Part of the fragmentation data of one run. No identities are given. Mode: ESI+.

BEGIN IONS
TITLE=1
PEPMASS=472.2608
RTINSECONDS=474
472.259 100
470.325 10
338.836 8
351.250 7
444.837 7
217.205 7
313.274 7
189.155 7
232.144 7
248.241 7
END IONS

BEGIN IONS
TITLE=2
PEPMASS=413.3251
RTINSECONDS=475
413.321 100
367.199 17
315.218 10
313.204 10
369.235 9
239.094 9
333.231 9
350.087 8
293.266 8
359.723 8
END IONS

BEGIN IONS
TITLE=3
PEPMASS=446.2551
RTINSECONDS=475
446.250 100
444.265 22
418.254 11
224.088 5
393.422 5
177.009 4
294.211 4
436.287 4
381.785 4
76.990 4
END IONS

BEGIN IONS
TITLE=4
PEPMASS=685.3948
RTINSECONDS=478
685.390 100
436.203 11
435.206 11
374.298 10
517.424 8
391.246 8
353.254 7
385.285 7
513.840 7
243.115 6
END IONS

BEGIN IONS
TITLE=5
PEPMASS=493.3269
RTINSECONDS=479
493.321 100
449.729 7
153.125 7
184.060 7
203.090 7
460.826 7
470.213 6
222.191 6
300.209 6
313.143 6
END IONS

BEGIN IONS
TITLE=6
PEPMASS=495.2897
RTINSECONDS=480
495.288 100
493.322 58
365.138 5
237.109 5
313.274 5
288.914 5
167.114 4
479.398 4
492.536 4
327.189 4
END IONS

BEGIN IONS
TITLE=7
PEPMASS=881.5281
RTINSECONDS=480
881.527 100
696.416 11
552.326 9
451.966 8
299.004 7
592.787 7
401.151 7
365.090 7
642.156 7
879.513 7
END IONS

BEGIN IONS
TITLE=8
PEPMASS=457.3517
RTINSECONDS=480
457.348 100
312.187 15
387.230 13
344.222 12
278.219 12
361.130 10
220.158 10
99.045 9
455.352 9
161.948 9
END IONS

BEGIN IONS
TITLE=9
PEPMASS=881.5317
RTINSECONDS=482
881.527 100
682.401 12
696.422 8
265.152 8
377.334 7
347.153 7
186.065 6
113.971 6
377.296 6
638.842 6
END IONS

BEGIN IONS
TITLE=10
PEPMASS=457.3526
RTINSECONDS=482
457.349 100
454.336 4
415.228 4
347.220 3
223.866 3
341.201 3
153.091 3
311.667 3
341.322 3
423.266 3
END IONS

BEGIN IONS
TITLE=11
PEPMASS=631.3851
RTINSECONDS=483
631.384 100
251.164 18
401.228 12
571.355 10
572.365 9
629.415 9
149.098 6
402.229 6
333.247 6
544.384 6
END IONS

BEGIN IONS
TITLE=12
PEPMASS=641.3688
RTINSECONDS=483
641.365 100
333.241 31
376.321 8
373.770 7
324.692 7
160.119 6
246.092 6
509.932 6
638.409 6
295.174 5
END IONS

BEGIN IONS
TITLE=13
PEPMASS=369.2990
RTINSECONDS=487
369.297 100
327.229 68
328.231 17
345.239 13
329.232 4
346.238 4
END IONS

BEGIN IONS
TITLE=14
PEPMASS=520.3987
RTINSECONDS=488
520.397 100
222.108 26
518.319 16
348.260 15
489.267 14
518.334 12
264.160 12
210.093 10
302.112 10
359.761 10
END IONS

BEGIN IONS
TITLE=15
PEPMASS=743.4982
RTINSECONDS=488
743.492 100
630.407 39
631.408 13
313.059 8
632.413 8
293.140 7
307.045 7
248.125 7
634.400 7
321.221 7
END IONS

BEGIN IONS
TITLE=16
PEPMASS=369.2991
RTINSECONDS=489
369.297 100
327.230 36
328.230 13
299.195 6
345.240 6
329.236 5
165.040 4
346.281 4
317.198 4
214.014 4
END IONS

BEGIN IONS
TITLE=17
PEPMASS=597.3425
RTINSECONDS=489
597.338 100
337.206 8
355.227 7
319.192 6
527.281 5
583.465 5
595.405 5
454.715 5
293.191 5
574.313 5
END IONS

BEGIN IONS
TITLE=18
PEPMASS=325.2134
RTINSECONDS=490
325.211 100
299.190 13
243.231 11
281.179 10
280.208 7
304.196 7
287.193 7
317.195 7
244.235 6
271.218 6
END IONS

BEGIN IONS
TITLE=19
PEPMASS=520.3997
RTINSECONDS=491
520.396 100
390.261 96
391.262 28
518.327 20
264.165 14
194.080 12
517.376 12
256.099 12
358.231 11
502.375 11
END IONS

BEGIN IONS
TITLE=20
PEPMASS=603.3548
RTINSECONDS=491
603.350 100
325.210 57
319.194 44
337.205 39
320.196 35
317.194 16
327.232 14
359.184 13
457.217 13
339.210 13
END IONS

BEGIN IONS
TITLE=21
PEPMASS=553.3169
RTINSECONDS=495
553.314 100
534.242 4
495.362 4
525.365 4
550.352 4
337.690 4
548.358 4
545.293 4
420.676 4
507.238 4
END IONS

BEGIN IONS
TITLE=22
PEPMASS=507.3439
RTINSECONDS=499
507.339 100
163.150 7
504.302 7
504.390 6
505.318 5
303.106 5
370.237 5
325.213 4
233.125 4
293.191 4
END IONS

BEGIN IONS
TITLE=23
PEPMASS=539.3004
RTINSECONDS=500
539.298 100
537.330 10
507.498 6
537.257 6
235.133 6
202.098 5
537.390 5
308.976 5
406.429 5
465.251 5
END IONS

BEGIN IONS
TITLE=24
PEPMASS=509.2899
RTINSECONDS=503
509.287 100
507.332 22
507.286 8
506.275 6
141.993 6
412.410 5
163.960 5
471.674 5
272.108 5
465.955 4
END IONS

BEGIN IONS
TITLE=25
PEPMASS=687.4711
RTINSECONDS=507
355.227 100
356.228 36
357.227 10
685.396 4
200.951 3
221.151 3
235.158 3
288.923 3
358.231 3
362.197 3
END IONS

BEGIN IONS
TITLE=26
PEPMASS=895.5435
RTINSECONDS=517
895.542 100
893.516 29
436.327 10
696.404 10
226.957 10
216.828 9
65.091 8
305.134 8
841.453 8
690.661 7
END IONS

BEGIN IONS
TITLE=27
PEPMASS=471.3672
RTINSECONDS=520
471.365 100
468.539 11
466.531 11
469.321 8
469.294 6
365.132 5
452.199 5
426.683 4
270.124 4
175.097 4
END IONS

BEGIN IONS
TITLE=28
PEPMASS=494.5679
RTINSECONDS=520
494.565 100
153.046 10
288.922 10
417.284 10
223.101 9
177.107 8
200.923 8
329.812 8
156.142 8
271.117 8
END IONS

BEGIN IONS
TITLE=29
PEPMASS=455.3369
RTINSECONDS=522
455.333 100
288.132 17
452.302 16
313.207 14
434.298 12
315.285 11
453.281 11
352.214 10
421.175 10
453.537 10
END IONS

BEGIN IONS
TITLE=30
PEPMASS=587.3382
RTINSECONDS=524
587.335 100
251.159 9
585.329 6
331.217 6
313.201 4
551.434 4
318.278 3
557.496 3
91.992 3
436.353 3
END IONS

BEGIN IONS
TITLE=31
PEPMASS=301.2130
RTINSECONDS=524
301.211 100
258.250 36
257.247 16
276.259 11
240.240 10
239.236 9
275.255 4
260.263 4
259.251 4
121.101 4
END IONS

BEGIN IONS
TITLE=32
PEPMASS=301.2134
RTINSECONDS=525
301.211 100
258.252 41
257.246 22
240.242 10
276.262 9
239.236 6
259.256 5
260.258 3
275.254 3
230.044 3
END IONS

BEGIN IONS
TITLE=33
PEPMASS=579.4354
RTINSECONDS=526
508.300 100
509.307 66
301.213 48
579.438 23
510.307 21
576.350 19
577.312 17
269.138 16
334.078 16
302.216 15
END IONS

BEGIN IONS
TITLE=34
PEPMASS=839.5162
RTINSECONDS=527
839.514 100
639.371 88
508.301 56
837.593 47
497.309 41
693.414 36
640.373 35
569.333 34
806.505 26
837.499 23
END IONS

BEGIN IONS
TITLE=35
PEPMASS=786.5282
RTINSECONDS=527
508.303 100
509.306 37
286.144 10
252.092 8
174.087 6
510.302 6
237.038 5
756.443 5
404.846 5
408.089 4
END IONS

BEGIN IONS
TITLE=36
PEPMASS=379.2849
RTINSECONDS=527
379.281 100
313.204 40
295.191 37
331.215 23
301.208 12
157.101 8
296.198 7
349.230 7
135.114 6
368.204 5
END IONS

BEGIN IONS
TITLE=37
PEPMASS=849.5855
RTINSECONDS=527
571.360 100
295.192 55
508.302 53
551.436 47
331.215 45
313.207 43
572.358 30
401.227 29
332.221 24
273.142 24
END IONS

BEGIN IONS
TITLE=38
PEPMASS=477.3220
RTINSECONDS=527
477.317 100
475.357 19
198.126 16
166.046 14
169.084 13
162.067 13
217.104 13
461.327 12
256.236 11
331.154 11
END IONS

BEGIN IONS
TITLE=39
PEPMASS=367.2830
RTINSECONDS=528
367.283 100
301.212 27
206.995 10
313.757 9
346.207 9
365.242 8
183.189 8
305.739 8
331.266 7
335.759 7
END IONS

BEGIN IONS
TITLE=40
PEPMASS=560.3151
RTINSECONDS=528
301.211 100
306.204 49
302.216 31
557.351 15
560.319 15
558.389 13
542.579 9
189.049 9
117.070 9
126.051 9
END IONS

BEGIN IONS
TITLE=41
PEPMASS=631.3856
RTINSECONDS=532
631.381 100
401.229 8
402.229 4
571.358 4
551.429 3
572.359 3
251.160 2
313.203 2
295.194 2
404.213 2
END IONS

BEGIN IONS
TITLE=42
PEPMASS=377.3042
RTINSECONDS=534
377.302 100
313.203 13
295.191 12
339.184 10
375.244 10
296.188 7
331.204 6
244.735 6
152.999 6
185.009 6
END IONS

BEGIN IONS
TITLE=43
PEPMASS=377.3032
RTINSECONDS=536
377.301 100
313.207 29
301.209 25
295.196 20
331.225 20
339.175 18
174.994 14
249.145 12
330.176 10
336.158 10
END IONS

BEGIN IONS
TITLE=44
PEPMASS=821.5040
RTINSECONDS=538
819.480 100
821.507 85
679.392 80
497.297 57
569.314 53
200.166 52
522.606 52
371.256 47
401.154 47
604.374 47
END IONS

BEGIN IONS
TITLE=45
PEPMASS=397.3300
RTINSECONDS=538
397.326 100
185.013 22
313.168 21
349.198 20
310.346 17
191.107 14
301.204 14
203.135 14
372.773 13
331.185 12
END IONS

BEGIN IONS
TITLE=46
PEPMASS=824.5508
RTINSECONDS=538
824.550 100
822.504 28
201.168 20
397.323 12
575.358 12
515.297 11
639.366 11
184.885 11
368.199 11
571.388 11
END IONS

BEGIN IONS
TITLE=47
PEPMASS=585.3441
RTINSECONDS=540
585.338 100
251.161 92
252.167 28
327.224 27
301.206 16
328.233 10
165.059 6
403.218 6
205.048 5
213.136 5
END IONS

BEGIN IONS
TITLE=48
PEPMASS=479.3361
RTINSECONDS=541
479.333 100
463.347 7
477.325 6
225.123 6
301.216 5
381.292 5
225.147 4
269.102 4
309.102 4
433.970 4
END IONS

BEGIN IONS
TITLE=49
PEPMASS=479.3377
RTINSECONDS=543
479.331 100
381.294 23
477.397 12
463.351 12
382.299 12
212.135 11
409.300 10
229.175 9
109.103 9
146.066 9
END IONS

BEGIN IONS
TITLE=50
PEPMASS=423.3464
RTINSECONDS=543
423.345 100
313.203 17
331.220 13
295.193 12
314.208 11
349.240 11
294.075 8
87.978 8
303.668 8
362.266 8
END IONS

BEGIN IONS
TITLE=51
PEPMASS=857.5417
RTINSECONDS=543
857.544 100
259.168 39
495.364 19
502.338 17
855.508 15
501.392 14
423.339 13
580.349 12
503.373 11
390.228 11
END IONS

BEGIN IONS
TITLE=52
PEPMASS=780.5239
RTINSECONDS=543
780.528 100
423.342 78
424.349 16
381.295 11
377.249 10
355.212 10
455.268 9
681.423 9
226.953 9
623.684 9
END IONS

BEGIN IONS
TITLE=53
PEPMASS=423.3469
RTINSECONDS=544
423.344 100
295.192 10
327.230 9
331.217 8
354.230 8
359.213 7
172.117 7
255.159 7
149.081 7
313.199 7
END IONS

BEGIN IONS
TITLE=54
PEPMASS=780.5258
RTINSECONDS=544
780.518 100
423.338 18
494.559 16
778.475 13
379.281 12
424.355 11
495.572 11
422.180 10
777.468 10
157.101 9
END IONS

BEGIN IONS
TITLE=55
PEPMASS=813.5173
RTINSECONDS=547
813.507 100
237.135 11
811.501 8
398.909 6
226.954 6
457.239 6
731.415 6
555.326 6
242.166 6
277.038 6
END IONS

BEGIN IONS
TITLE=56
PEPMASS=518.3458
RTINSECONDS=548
518.343 100
276.080 57
500.337 31
516.363 31
270.318 28
515.297 24
291.201 24
453.150 21
46.989 21
214.810 19
END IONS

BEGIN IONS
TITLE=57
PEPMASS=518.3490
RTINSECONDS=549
518.342 100
276.082 49
516.260 15
221.066 11
253.052 9
208.060 8
190.042 8
501.313 7
500.336 7
497.832 6
END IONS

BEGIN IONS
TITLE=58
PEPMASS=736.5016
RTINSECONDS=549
736.495 100
734.476 6
483.329 5
507.258 4
354.099 4
156.149 4
394.102 4
140.973 4
307.202 4
398.702 4
END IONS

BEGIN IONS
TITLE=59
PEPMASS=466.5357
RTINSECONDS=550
466.533 100
463.357 7
268.316 7
305.203 6
396.204 6
238.139 5
387.955 5
237.136 5
341.208 5
402.931 5
END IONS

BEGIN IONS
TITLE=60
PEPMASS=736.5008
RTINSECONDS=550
736.501 100
733.482 14
388.210 10
619.382 9
243.101 8
153.088 8
377.044 8
302.099 8
481.346 8
632.945 8
END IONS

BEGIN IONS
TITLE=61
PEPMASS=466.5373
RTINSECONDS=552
466.533 100
463.377 5
464.378 4
273.117 3
242.279 3
428.857 3
299.293 2
119.090 2
144.079 2
403.360 2
END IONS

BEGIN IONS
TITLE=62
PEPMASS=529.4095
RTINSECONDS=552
529.406 100
527.379 5
279.089 5
527.291 4
109.105 4
268.159 4
273.159 4
139.115 4
429.211 4
444.348 4
END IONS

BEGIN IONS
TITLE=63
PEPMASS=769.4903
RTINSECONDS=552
769.483 100
343.177 8
767.391 8
359.192 7
498.904 7
267.869 7
372.178 7
212.112 6
753.511 6
313.264 6
END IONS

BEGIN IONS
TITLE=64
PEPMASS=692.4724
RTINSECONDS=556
692.469 100
373.227 7
615.124 7
440.367 6
383.214 6
487.280 6
282.702 6
211.159 6
343.177 6
195.143 5
END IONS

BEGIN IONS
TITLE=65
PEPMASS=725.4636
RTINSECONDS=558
725.459 100
625.381 10
254.137 9
290.153 8
586.923 8
255.121 7
541.259 7
307.074 7
572.359 7
677.621 7
END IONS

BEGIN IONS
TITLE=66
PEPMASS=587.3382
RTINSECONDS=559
587.333 100
585.338 21
153.130 10
573.814 9
585.073 9
503.766 9
559.793 9
146.117 9
182.896 9
348.095 9
END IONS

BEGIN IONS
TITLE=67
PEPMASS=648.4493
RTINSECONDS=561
648.443 100
645.267 5
646.282 4
226.952 3
475.293 3
586.256 3
421.898 3
645.871 2
371.168 2
646.466 2
END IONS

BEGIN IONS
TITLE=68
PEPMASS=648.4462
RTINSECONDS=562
648.443 100
69.996 8
226.952 6
235.111 6
646.264 6
489.047 6
82.892 5
645.262 5
645.297 5
646.382 5
END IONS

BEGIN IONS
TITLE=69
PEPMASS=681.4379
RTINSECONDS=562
681.432 100
332.203 11
542.735 9
456.261 9
226.942 9
242.167 9
300.203 8
183.060 8
228.150 8
398.889 8
END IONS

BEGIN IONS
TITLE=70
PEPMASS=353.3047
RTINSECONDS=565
353.304 100
331.305 19
284.136 11
195.148 8
213.002 8
275.995 8
111.047 7
331.197 7
345.230 7
217.106 7
END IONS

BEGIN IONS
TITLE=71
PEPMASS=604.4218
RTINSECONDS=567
604.418 100
285.161 3
602.290 3
601.418 3
179.101 2
255.137 2
285.103 2
224.136 2
327.959 2
311.198 2
END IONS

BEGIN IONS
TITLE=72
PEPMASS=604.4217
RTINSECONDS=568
604.416 100
601.405 2
266.172 2
282.174 1
296.012 1
373.180 1
602.414 1
249.996 1
586.298 1
305.111 1
END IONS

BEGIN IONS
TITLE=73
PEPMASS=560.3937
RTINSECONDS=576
560.387 100
429.985 11
162.107 10
288.928 10
182.083 10
222.145 9
361.244 9
518.982 9
151.134 9
490.333 9
END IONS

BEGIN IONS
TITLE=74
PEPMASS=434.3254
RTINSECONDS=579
236.160 100
182.079 63
434.321 55
221.152 30
136.073 29
138.095 18
137.082 17
183.088 15
237.162 12
220.142 12
END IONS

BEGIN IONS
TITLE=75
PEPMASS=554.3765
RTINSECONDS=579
554.370 100
552.325 15
552.397 9
531.347 8
551.344 8
552.289 7
458.786 7
440.796 6
135.115 6
488.788 6
END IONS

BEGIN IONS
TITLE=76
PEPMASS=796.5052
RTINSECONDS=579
796.498 100
607.389 21
216.143 18
581.369 15
582.382 12
226.950 11
348.273 11
342.274 10
763.772 9
221.137 9
END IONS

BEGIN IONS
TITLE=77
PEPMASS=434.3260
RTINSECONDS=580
236.163 100
182.078 67
237.167 31
434.325 27
139.091 19
221.156 18
137.081 17
335.249 17
367.318 16
318.234 15
END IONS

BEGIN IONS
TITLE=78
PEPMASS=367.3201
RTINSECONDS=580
367.319 100
225.844 8
184.890 7
287.106 6
344.351 5
253.107 5
343.067 5
341.057 5
298.987 4
301.283 4
END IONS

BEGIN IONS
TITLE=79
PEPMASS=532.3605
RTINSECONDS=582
532.360 100
434.318 10
521.367 10
530.381 9
521.877 8
133.089 6
401.789 6
254.143 6
437.398 5
529.364 5
END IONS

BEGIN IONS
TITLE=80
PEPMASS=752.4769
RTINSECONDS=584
752.473 100
537.336 21
538.339 10
712.381 9
563.360 8
539.342 8
217.141 8
221.134 6
386.728 6
538.385 6
END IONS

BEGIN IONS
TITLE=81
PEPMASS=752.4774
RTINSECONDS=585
752.473 100
537.341 23
563.356 9
216.140 8
217.143 7
709.366 7
750.387 7
226.951 6
519.314 5
587.424 5
END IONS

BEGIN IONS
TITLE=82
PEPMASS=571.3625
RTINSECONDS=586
571.359 100
267.266 25
285.277 20
454.389 13
374.300 13
145.888 11
123.123 11
251.161 10
419.237 8
166.167 8
END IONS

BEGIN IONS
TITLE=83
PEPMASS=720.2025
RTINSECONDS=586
720.195 100
648.159 15
646.156 14
674.135 14
587.128 13
226.958 10
367.317 10
690.172 9
649.352 8
681.220 8
END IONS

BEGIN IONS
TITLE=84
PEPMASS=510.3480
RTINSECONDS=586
510.344 100
508.582 87
508.359 13
507.399 13
467.343 12
413.266 11
286.138 9
165.098 9
378.905 9
161.082 8
END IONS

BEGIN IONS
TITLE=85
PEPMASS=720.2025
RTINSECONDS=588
720.200 100
717.473 20
646.159 19
717.622 12
677.146 10
718.538 10
702.195 10
329.251 9
662.180 9
688.172 9
END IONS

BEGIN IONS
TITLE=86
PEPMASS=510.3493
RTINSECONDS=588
508.581 100
510.343 67
507.368 13
483.338 11
236.134 11
219.126 11
508.354 10
381.805 9
413.266 9
137.059 9
END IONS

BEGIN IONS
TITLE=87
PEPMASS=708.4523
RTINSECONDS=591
708.442 100
493.315 28
226.945 14
217.144 13
519.325 13
494.319 11
705.479 10
413.258 10
238.163 9
263.233 9
END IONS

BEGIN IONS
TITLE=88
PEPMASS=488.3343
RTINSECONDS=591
488.329 100
413.261 21
485.341 12
331.196 11
352.909 10
434.089 9
486.351 9
486.757 9
296.273 9
385.382 9
END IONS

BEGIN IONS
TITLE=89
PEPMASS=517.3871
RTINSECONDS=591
517.382 100
239.119 7
287.156 7
327.080 7
336.199 6
515.361 6
318.107 6
352.306 6
401.245 6
292.227 6
END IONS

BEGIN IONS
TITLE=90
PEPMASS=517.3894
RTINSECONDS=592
517.383 100
515.356 7
133.105 4
488.360 4
467.661 4
389.696 4
415.248 4
433.264 4
474.222 4
514.538 4
END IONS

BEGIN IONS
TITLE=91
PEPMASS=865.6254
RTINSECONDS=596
865.618 100
226.948 12
430.925 11
820.434 9
631.870 8
796.768 8
279.225 8
792.900 8
862.542 8
224.890 7
END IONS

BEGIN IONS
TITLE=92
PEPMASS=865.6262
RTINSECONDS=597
865.621 100
863.590 15
187.135 14
413.277 14
862.545 13
569.339 13
683.188 13
183.901 13
447.898 12
798.491 12
END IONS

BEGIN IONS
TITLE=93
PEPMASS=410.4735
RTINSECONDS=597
410.470 100
301.137 42
244.762 36
159.062 36
302.198 34
283.341 34
343.143 34
155.143 33
133.105 32
130.964 32
END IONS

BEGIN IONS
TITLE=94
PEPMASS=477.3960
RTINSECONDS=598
477.398 100
475.325 81
134.099 80
435.293 67
475.461 60
413.253 55
139.077 51
444.792 50
475.367 50
474.387 45
END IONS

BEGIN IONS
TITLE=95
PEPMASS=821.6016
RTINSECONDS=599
415.768 100
242.139 95
492.310 95
436.338 93
175.110 87
612.416 87
787.060 87
491.378 82
301.141 80
312.154 80
END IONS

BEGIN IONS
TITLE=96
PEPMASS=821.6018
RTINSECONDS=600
821.594 100
436.338 13
362.922 9
818.553 9
430.920 8
569.333 8
819.626 8
653.283 8
381.310 7
738.317 7
END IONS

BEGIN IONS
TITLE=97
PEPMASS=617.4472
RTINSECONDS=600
405.262 100
431.269 54
406.262 33
216.141 22
617.444 21
432.277 20
615.482 17
428.963 15
356.684 12
560.391 12
END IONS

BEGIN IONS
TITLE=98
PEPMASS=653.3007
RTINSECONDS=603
579.258 100
653.297 95
535.269 36
465.231 27
536.274 24
480.252 20
580.255 19
561.254 17
503.247 15
466.234 13
END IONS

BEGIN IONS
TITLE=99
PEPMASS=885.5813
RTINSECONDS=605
495.299 100
494.564 46
413.265 38
496.304 34
495.567 17
885.575 9
497.305 6
414.272 5
496.574 4
226.952 4
END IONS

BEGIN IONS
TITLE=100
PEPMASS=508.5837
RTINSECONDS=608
508.582 100
505.410 16
413.269 15
306.890 13
318.791 12
284.325 11
236.236 9
128.104 8
158.006 8
492.494 8
END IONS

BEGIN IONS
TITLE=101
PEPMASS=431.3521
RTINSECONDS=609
431.349 100
226.951 33
429.313 9
158.964 7
329.255 6
287.197 6
202.773 6
292.923 6
360.309 5
360.344 5
END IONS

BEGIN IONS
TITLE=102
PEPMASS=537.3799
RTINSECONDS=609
537.375 100
495.295 28
535.399 15
535.342 10
135.053 9
229.086 8
170.084 8
475.368 7
535.438 7
331.280 7
END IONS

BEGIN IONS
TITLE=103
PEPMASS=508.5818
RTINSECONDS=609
508.579 100
505.346 13
361.329 12
506.421 11
467.357 8
203.025 8
465.796 8
195.073 8
429.871 8
270.308 7
END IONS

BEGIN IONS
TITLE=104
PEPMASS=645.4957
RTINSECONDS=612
645.491 100
305.174 7
207.098 7
203.038 6
420.282 6
642.490 6
239.145 5
308.897 5
308.191 5
577.415 5
END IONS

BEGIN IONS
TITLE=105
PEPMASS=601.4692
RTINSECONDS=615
601.461 100
263.128 7
158.962 4
361.272 3
430.922 3
182.078 3
273.132 3
461.273 2
514.231 2
556.771 2
END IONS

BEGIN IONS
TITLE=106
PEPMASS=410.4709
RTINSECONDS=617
410.468 100
273.143 54
301.139 36
330.245 29
408.382 29
391.707 28
310.209 23
408.354 22
135.117 21
367.794 21
END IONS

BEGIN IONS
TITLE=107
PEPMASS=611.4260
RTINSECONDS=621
611.423 100
340.324 16
608.952 12
472.919 12
312.275 11
337.189 10
430.932 9
597.140 9
336.934 9
609.309 8
END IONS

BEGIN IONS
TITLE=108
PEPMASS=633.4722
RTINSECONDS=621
633.469 100
226.949 40
430.924 26
362.922 22
631.446 15
630.430 14
264.270 14
226.889 11
625.832 11
127.038 11
END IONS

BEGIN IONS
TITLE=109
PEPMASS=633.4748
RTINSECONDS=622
633.469 100
226.949 41
362.927 22
430.918 17
630.477 15
158.966 14
498.905 13
618.596 11
563.440 11
209.992 10
END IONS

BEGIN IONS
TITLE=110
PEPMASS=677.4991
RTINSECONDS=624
338.414 100
674.438 63
675.656 61
675.603 53
472.986 45
190.940 43
363.326 43
198.991 43
477.208 43
641.445 43
END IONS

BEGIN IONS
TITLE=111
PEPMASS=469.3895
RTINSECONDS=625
467.731 100
466.727 87
467.555 5
466.123 5
466.514 4
427.471 3
429.497 3
END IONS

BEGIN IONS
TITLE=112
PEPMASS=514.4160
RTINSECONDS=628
453.884 100
511.687 98
93.097 87
226.992 84
128.979 72
187.962 72
234.089 72
413.337 70
421.409 70
251.203 69
END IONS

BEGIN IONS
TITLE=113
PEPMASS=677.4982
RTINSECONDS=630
609.153 100
494.776 93
674.579 93
675.795 89
156.152 88
185.130 83
409.289 83
121.077 79
275.324 76
674.868 76
END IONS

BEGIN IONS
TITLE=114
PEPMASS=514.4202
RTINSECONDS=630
307.023 100
511.813 93
251.905 78
214.206 75
257.194 75
309.027 72
512.034 72
452.509 68
159.029 66
228.206 66
END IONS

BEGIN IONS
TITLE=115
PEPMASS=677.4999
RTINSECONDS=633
677.497 100
675.475 9
226.961 9
199.092 8
675.420 6
573.409 5
342.124 4
443.669 4
593.275 4
103.074 4
END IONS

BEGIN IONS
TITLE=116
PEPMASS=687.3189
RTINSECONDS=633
687.316 100
643.294 20
527.212 18
685.436 15
226.951 14
642.275 12
641.273 12
542.228 11
537.218 10
344.181 10
END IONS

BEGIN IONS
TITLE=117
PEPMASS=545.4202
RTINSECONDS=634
545.417 100
543.384 8
306.897 3
419.275 2
293.136 2
456.848 2
467.252 2
226.946 2
310.006 2
348.369 2
END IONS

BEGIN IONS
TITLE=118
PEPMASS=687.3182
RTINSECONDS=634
687.311 100
685.438 19
542.227 16
528.197 14
537.218 14
642.275 14
527.203 14
509.205 13
543.234 11
609.248 9
END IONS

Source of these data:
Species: Cyanobacteria
Mass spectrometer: maXis
Preparation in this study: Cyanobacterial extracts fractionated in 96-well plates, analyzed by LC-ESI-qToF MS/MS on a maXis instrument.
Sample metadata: method: LC-ESI-qToF MS/MS, maXis
Study: Cyanobacteria
Accession: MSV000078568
